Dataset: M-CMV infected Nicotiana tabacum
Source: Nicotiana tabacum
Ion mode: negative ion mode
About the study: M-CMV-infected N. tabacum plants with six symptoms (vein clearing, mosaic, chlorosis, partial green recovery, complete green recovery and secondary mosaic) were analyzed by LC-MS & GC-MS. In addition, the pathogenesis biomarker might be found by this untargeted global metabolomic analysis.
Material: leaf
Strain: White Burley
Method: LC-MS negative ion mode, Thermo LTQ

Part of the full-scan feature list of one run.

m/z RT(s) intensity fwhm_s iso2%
342.0 250 3.3e3 3 -
316.2 250 2.2e3 3 -
254.3 250 2.2e3 12 -
443.2 250 1.9e3 6 -
390.2 250 1.6e3 5 -
389.0 250 1.4e3 12 -
196.2 250 9.9e2 11 -
432.3 250 8.8e2 9 -
677.3 251 6.5e3 2 11
411.0 251 6.2e3 2 -
154.3 251 5.4e3 3 -
365.1 251 4.1e3 2 -
412.0 251 2.8e3 3 -
413.1 251 1.4e3 3 -
759.7 251 1.3e3 4 -
699.4 251 1.3e3 4 -
723.4 251 1.3e3 6 -
824.4 251 1.2e3 4 -
140.2 251 1.1e3 3 -
455.1 251 1.1e3 7 -
607.3 251 1.1e3 5 -
799.5 251 1.0e3 6 -
663.7 251 9.3e2 6 -
297.4 251 3.1e3 3 -
541.3 251 2.1e3 3 -
533.2 251 1.5e3 10 -
296.4 251 1.4e3 3 -
763.6 251 1.4e3 2 -
764.7 251 1.2e3 2 -
298.3 251 1.1e3 4 -
425.3 251 1.0e3 2 -
691.7 251 9.6e2 3 -
281.2 252 2.6e3 3 -
315.1 252 1.4e3 6 -
539.2 252 1.1e3 2 -
388.2 252 8.5e2 9 -
804.5 252 4.0e3 5 -
433.2 252 1.7e3 6 -
345.4 252 1.5e3 3 -
275.2 252 1.5e3 2 -
